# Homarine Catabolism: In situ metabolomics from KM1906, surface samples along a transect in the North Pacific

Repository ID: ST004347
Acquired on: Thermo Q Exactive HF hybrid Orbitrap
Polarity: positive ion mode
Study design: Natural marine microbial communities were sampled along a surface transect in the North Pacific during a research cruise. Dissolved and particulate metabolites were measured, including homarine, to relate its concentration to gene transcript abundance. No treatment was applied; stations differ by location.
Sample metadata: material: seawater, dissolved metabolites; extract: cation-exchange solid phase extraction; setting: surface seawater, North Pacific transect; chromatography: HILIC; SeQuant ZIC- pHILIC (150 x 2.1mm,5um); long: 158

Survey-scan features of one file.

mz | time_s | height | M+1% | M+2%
578.868 | 982 | 2.6e4 | - | -
240.884 | 982 | 2.5e4 | - | -
212.212 | 983 | 1.6e4 | - | -
180.102 | 983 | 1.5e4 | - | -
162.907 | 984 | 3.7e4 | - | -
522.873 | 985 | 2.6e4 | - | -
166.065 | 986 | 1.9e4 | - | -
501.888 | 986 | 1.6e4 | - | -
229.199 | 986 | 1.6e4 | - | -
129.957 | 987 | 1.6e4 | - | -
135.067 | 988 | 1.6e4 | - | -
279.903 | 989 | 1.7e4 | - | -
128.082 | 989 | 1.6e4 | - | -
316.189 | 991 | 1.6e4 | - | -
604.822 | 991 | 1.5e4 | - | -
162.984 | 993 | 1.5e4 | - | -
216.160 | 994 | 1.7e4 | - | -
78.956 | 995 | 3.3e4 | - | -
185.154 | 998 | 2.0e4 | - | -
143.011 | 998 | 1.7e4 | - | -
124.041 | 999 | 1.8e4 | - | -
93.070 | 999 | 1.7e4 | - | -
211.170 | 999 | 1.4e4 | - | -
398.913 | 1000 | 2.8e4 | - | -
482.837 | 1000 | 2.5e4 | - | -
373.949 | 1000 | 1.5e4 | - | -
468.942 | 1002 | 1.7e4 | - | -
109.076 | 1002 | 1.6e4 | - | -
227.272 | 1002 | 1.5e4 | - | -
77.039 | 1004 | 3.6e4 | - | -
280.900 | 1004 | 1.9e4 | - | -
266.915 | 1004 | 1.5e4 | - | -
416.374 | 1004 | 1.4e4 | - | -
321.914 | 1006 | 3.4e4 | - | -
127.087 | 1006 | 1.6e4 | - | -
294.973 | 1006 | 1.6e4 | - | -
358.201 | 1008 | 1.6e4 | - | -
124.043 | 1009 | 2.0e4 | - | -
384.403 | 1009 | 1.7e4 | - | -
101.035 | 1009 | 1.6e4 | - | -
111.117 | 1009 | 1.5e4 | - | -
217.950 | 1009 | 1.4e4 | - | -
136.076 | 1011 | 1.6e4 | - | -
82.053 | 1011 | 1.5e4 | - | -
457.880 | 1012 | 3.0e4 | - | -
151.097 | 1012 | 1.7e4 | - | -
261.121 | 1016 | 2.2e4 | - | -
357.973 | 1017 | 1.6e4 | - | -
61.049 | 1017 | 1.6e4 | - | -
77.039 | 1018 | 3.7e4 | - | -
313.984 | 1018 | 3.4e4 | - | -
362.929 | 1018 | 2.3e4 | - | -
122.060 | 1018 | 1.7e4 | - | -
195.088 | 1018 | 1.6e4 | - | -
604.821 | 1019 | 1.5e4 | - | -
200.968 | 1020 | 1.5e4 | - | -
444.895 | 1021 | 1.6e4 | - | -
72.045 | 1023 | 1.6e4 | - | -
506.853 | 1024 | 1.9e4 | - | -
303.903 | 1025 | 1.5e4 | - | -
242.955 | 1026 | 1.5e4 | - | -
124.041 | 1028 | 2.0e4 | - | -
379.902 | 1028 | 1.7e4 | - | -
211.062 | 1028 | 1.5e4 | - | -
315.921 | 1030 | 2.6e4 | - | -
502.881 | 1030 | 2.3e4 | - | -
129.091 | 1030 | 1.8e4 | - | -
416.862 | 1030 | 1.5e4 | - | -
355.368 | 1031 | 2.9e4 | - | -
383.877 | 1031 | 1.9e4 | - | -
423.869 | 1032 | 1.5e4 | - | -
186.149 | 1032 | 1.5e4 | - | -
289.249 | 1033 | 1.5e4 | - | -
217.950 | 1034 | 1.5e4 | - | -
480.859 | 1036 | 1.9e4 | - | -
395.920 | 1038 | 4.5e4 | - | -
477.869 | 1038 | 1.5e4 | - | -
279.903 | 1039 | 1.6e4 | - | -
462.147 | 1040 | 1.7e4 | - | -
356.881 | 1041 | 3.6e4 | - | -
384.403 | 1041 | 1.5e4 | - | -
120.056 | 1042 | 6.6e4 | - | -
80.050 | 1042 | 6.6e4 | - | -
108.045 | 1042 | 3.0e4 | - | -
252.046 | 1042 | 2.0e4 | - | -
97.040 | 1043 | 7.0e4 | - | -
96.056 | 1043 | 6.5e4 | - | -
85.051 | 1043 | 6.1e4 | - | -
127.073 | 1043 | 4.8e4 | - | -
77.039 | 1043 | 3.9e4 | - | -
113.046 | 1043 | 3.2e4 | - | -
97.051 | 1043 | 2.7e4 | - | -
144.081 | 1043 | 2.6e4 | - | -
213.077 | 1043 | 2.3e4 | - | -
277.098 | 1043 | 2.3e4 | - | -
106.066 | 1043 | 2.2e4 | - | -
208.935 | 1043 | 2.1e4 | - | -
84.045 | 1043 | 1.9e4 | - | -
135.067 | 1043 | 1.9e4 | - | -
84.081 | 1043 | 1.9e4 | - | -
121.051 | 1043 | 1.8e4 | - | -
105.070 | 1043 | 1.6e4 | - | -
123.056 | 1044 | 3.7e4 | - | -
153.077 | 1044 | 1.7e4 | - | -
109.076 | 1044 | 1.6e4 | - | -
126.092 | 1044 | 1.5e4 | - | -
125.108 | 1044 | 1.5e4 | - | -
86.097 | 1045 | 2.2e4 | - | -
228.105 | 1045 | 1.9e4 | - | -
108.056 | 1045 | 1.5e4 | - | -
75.094 | 1045 | 1.5e4 | - | -
504.862 | 1046 | 2.2e4 | - | -
227.265 | 1046 | 1.9e4 | - | -
122.060 | 1046 | 1.7e4 | - | -
230.916 | 1046 | 1.7e4 | - | -
169.086 | 1046 | 1.6e4 | - | -
73.040 | 1046 | 2.8e4 | - | -
381.881 | 1046 | 1.8e4 | - | -
109.065 | 1046 | 1.8e4 | - | -
60.058 | 1047 | 2.8e4 | - | -
70.041 | 1047 | 2.8e4 | - | -
203.956 | 1048 | 7.0e4 | - | -
186.944 | 1048 | 3.5e4 | - | -
250.051 | 1048 | 3.4e4 | - | -
479.863 | 1048 | 2.8e4 | - | -
280.900 | 1048 | 2.0e4 | - | -
107.967 | 1048 | 1.7e4 | - | -
206.140 | 1048 | 1.7e4 | - | -
275.928 | 1049 | 2.6e4 | - | -
374.904 | 1049 | 1.7e4 | - | -
218.984 | 1049 | 1.6e4 | - | -
104.107 | 1049 | 1.6e4 | - | -
96.958 | 1050 | 6.8e4 | - | -
140.959 | 1050 | 4.7e4 | - | -
242.907 | 1050 | 3.3e4 | - | -
338.870 | 1050 | 2.1e4 | - | -
378.863 | 1050 | 2.1e4 | - | -
476.892 | 1050 | 1.9e4 | - | -
136.076 | 1050 | 1.8e4 | - | -
101.035 | 1050 | 1.7e4 | - | -
121.101 | 1050 | 1.6e4 | - | -
120.973 | 1051 | 2.8e4 | - | -
202.933 | 1051 | 1.7e4 | - | -
268.893 | 1052 | 3.8e4 | - | -
274.894 | 1052 | 2.0e4 | - | -
85.077 | 1053 | 6.2e4 | - | -
103.087 | 1053 | 4.1e4 | - | -
452.881 | 1053 | 2.5e4 | - | -
186.953 | 1053 | 2.2e4 | - | -
296.918 | 1053 | 1.9e4 | - | -
179.010 | 1053 | 1.6e4 | - | -
212.936 | 1053 | 1.5e4 | - | -
274.910 | 1054 | 3.3e4 | - | -
152.128 | 1054 | 2.1e4 | - | -
421.873 | 1054 | 1.7e4 | - | -
95.025 | 1055 | 6.1e4 | - | -
220.925 | 1055 | 5.2e4 | - | -
300.885 | 1055 | 4.7e4 | - | -
200.968 | 1055 | 1.7e4 | - | -
229.199 | 1055 | 1.5e4 | - | -
99.045 | 1055 | 1.5e4 | - | -
164.930 | 1056 | 5.0e4 | - | -
240.919 | 1056 | 4.1e4 | - | -
230.175 | 1056 | 1.9e4 | - | -
106.972 | 1056 | 1.8e4 | - | -
297.960 | 1056 | 1.7e4 | - | -
416.374 | 1056 | 1.7e4 | - | -
304.937 | 1056 | 1.6e4 | - | -
111.039 | 1056 | 1.5e4 | - | -
316.188 | 1056 | 1.5e4 | - | -
218.936 | 1057 | 7.5e4 | - | -
142.948 | 1057 | 5.7e4 | - | -
136.950 | 1057 | 4.5e4 | - | -
375.938 | 1057 | 2.6e4 | - | -
186.149 | 1057 | 1.5e4 | - | -
444.895 | 1057 | 1.5e4 | - | -
122.007 | 1058 | 4.4e4 | - | -
351.938 | 1058 | 2.0e4 | - | -
232.114 | 1058 | 1.7e4 | - | -
274.937 | 1058 | 1.5e4 | - | -
93.022 | 1059 | 6.4e4 | - | -
186.185 | 1059 | 2.8e4 | - | -
73.066 | 1059 | 2.1e4 | - | -
189.113 | 1059 | 1.8e4 | - | -
334.090 | 1060 | 1.8e4 | - | -
102.067 | 1060 | 2.0e4 | - | -
124.041 | 1060 | 1.8e4 | - | -
207.018 | 1062 | 1.8e4 | - | -
197.154 | 1062 | 1.5e4 | - | -
125.108 | 1062 | 1.5e4 | - | -
544.799 | 1063 | 1.9e4 | - | -
520.355 | 1064 | 3.1e4 | - | -
425.856 | 1064 | 2.1e4 | - | -
300.844 | 1065 | 6.6e4 | - | -
384.829 | 1065 | 3.5e4 | - | -
603.743 | 1065 | 2.4e4 | - | -
662.769 | 1065 | 2.4e4 | - | -
216.160 | 1065 | 1.8e4 | - | -
142.086 | 1065 | 1.5e4 | - | -
77.039 | 1066 | 4.0e4 | - | -
